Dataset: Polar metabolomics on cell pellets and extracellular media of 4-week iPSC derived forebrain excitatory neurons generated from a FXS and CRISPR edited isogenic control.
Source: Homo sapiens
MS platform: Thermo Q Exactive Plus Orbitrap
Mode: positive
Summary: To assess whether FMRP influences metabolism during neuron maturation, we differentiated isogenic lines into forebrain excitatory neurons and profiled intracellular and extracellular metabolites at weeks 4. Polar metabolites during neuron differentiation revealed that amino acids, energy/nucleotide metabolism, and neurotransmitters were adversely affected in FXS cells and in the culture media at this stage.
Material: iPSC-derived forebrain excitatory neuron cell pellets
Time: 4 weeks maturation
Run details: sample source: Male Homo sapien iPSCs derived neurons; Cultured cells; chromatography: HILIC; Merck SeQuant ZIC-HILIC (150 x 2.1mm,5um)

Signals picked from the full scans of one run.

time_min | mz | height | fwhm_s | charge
7.33 | 240.143 | 6.3e4 | 23 | -
7.33 | 418.112 | 5.3e4 | 26 | -
7.33 | 237.164 | 5.0e4 | 19 | -
7.33 | 450.048 | 4.7e4 | 6 | -
7.33 | 330.129 | 4.4e4 | 13 | -
7.35 | 214.099 | 1.9e5 | 19 | -
7.35 | 717.061 | 1.8e5 | 10 | -
7.35 | 287.060 | 1.6e5 | 9 | -
7.35 | 165.076 | 1.5e5 | 10 | -
7.35 | 129.055 | 1.5e5 | 10 | -
7.35 | 111.044 | 9.2e4 | 12 | -
7.35 | 497.060 | 8.6e4 | 9 | -
7.35 | 342.044 | 8.6e4 | 9 | -
7.35 | 74.099 | 8.5e4 | 14 | -
7.35 | 200.008 | 7.4e4 | 14 | -
7.35 | 113.046 | 5.8e4 | 12 | -
7.35 | 196.007 | 5.5e4 | 13 | -
7.35 | 212.075 | 5.4e4 | 12 | -
7.35 | 84.064 | 4.8e4 | 27 | -
7.35 | 166.123 | 3.9e4 | 19 | -
7.38 | 158.154 | 5.9e5 | 36 | -
7.38 | 198.011 | 1.9e5 | 17 | -
7.38 | 373.151 | 1.7e5 | 9 | -
7.38 | 182.033 | 1.3e5 | 26 | -
7.38 | 384.150 | 8.1e4 | 16 | -
7.38 | 83.050 | 7.5e4 | 12 | -
7.38 | 390.178 | 6.5e4 | 6 | -
7.38 | 212.109 | 5.8e4 | 13 | -
7.38 | 192.087 | 5.7e4 | 9 | -
7.38 | 186.076 | 5.6e4 | 16 | -
7.38 | 233.113 | 5.0e4 | 6 | -
7.38 | 99.045 | 4.6e4 | 9 | -
7.38 | 147.077 | 4.3e4 | 17 | -
7.38 | 85.029 | 4.1e4 | 9 | -
7.38 | 167.118 | 3.4e4 | 10 | -
7.40 | 239.139 | 3.6e5 | 33 | -
7.40 | 183.087 | 3.0e5 | 10 | -
7.40 | 332.118 | 1.5e5 | 9 | -
7.40 | 212.104 | 1.3e5 | 19 | -
7.40 | 204.087 | 1.0e5 | 19 | -
7.40 | 243.030 | 9.1e4 | 10 | -
7.40 | 147.065 | 9.0e4 | 12 | -
7.40 | 152.107 | 4.6e4 | 13 | -
7.40 | 218.103 | 4.6e4 | 19 | -
7.42 | 274.092 | 5.1e5 | 14 | 1
7.42 | 418.209 | 3.5e5 | 7 | -
7.42 | 309.042 | 2.9e5 | 10 | -
7.42 | 337.160 | 2.0e5 | 9 | -
7.42 | 241.032 | 1.5e5 | 9 | -
7.42 | 82.946 | 1.3e5 | 27 | -
7.42 | 322.067 | 1.1e5 | 6 | -
7.42 | 282.059 | 9.8e4 | 10 | -
7.42 | 292.036 | 8.9e4 | 13 | -
7.42 | 263.014 | 5.7e4 | 7 | -
7.42 | 228.123 | 5.5e4 | 14 | -
7.42 | 294.034 | 5.2e4 | 7 | -
7.42 | 97.085 | 4.5e4 | 25 | -
7.45 | 80.948 | 3.5e5 | 27 | -
7.45 | 395.133 | 2.6e5 | 9 | -
7.45 | 314.085 | 2.2e5 | 10 | -
7.45 | 298.991 | 2.1e5 | 7 | -
7.45 | 403.133 | 2.1e5 | 6 | -
7.45 | 300.988 | 1.8e5 | 7 | -
7.45 | 331.024 | 1.3e5 | 13 | -
7.45 | 320.973 | 1.1e5 | 6 | -
7.45 | 387.134 | 1.1e5 | 10 | -
7.45 | 387.147 | 1.1e5 | 7 | -
7.45 | 221.042 | 1.1e5 | 12 | -
7.45 | 96.922 | 9.7e4 | 25 | -
7.45 | 324.064 | 8.8e4 | 6 | -
7.45 | 220.133 | 8.7e4 | 36 | -
7.45 | 314.969 | 6.6e4 | 7 | -
7.45 | 257.153 | 5.6e4 | 9 | -
7.47 | 193.134 | 1.3e5 | 53 | -
7.47 | 263.027 | 9.2e4 | 6 | -
7.47 | 159.157 | 7.1e4 | 22 | -
7.47 | 216.087 | 6.7e4 | 23 | -
7.47 | 123.092 | 6.3e4 | 33 | -
7.47 | 130.098 | 4.0e4 | 12 | -
7.47 | 204.124 | 3.4e4 | 10 | -
7.50 | 149.023 | 3.0e5 | 59 | -
7.50 | 178.071 | 2.9e5 | 12 | -
7.50 | 284.197 | 2.2e5 | 10 | -
7.50 | 112.095 | 1.7e5 | 53 | -
7.50 | 347.094 | 8.6e4 | 12 | -
7.50 | 178.086 | 5.9e4 | 36 | -
7.50 | 236.164 | 5.4e4 | 25 | -
7.50 | 164.107 | 3.8e4 | 13 | -
7.52 | 97.077 | 5.6e5 | 17 | -
7.52 | 128.954 | 1.1e5 | 6 | -
7.52 | 105.045 | 8.1e4 | 13 | -
7.52 | 170.096 | 5.8e4 | 35 | -
7.52 | 91.095 | 5.2e4 | 7 | -
7.52 | 155.107 | 4.0e4 | 12 | -
7.54 | 428.276 | 1.7e5 | 14 | -
7.54 | 292.103 | 1.6e5 | 16 | -
7.54 | 128.082 | 1.5e5 | 53 | -
7.54 | 138.066 | 1.3e5 | 52 | -
7.54 | 207.072 | 7.2e4 | 9 | -
7.54 | 259.190 | 5.7e4 | 29 | -
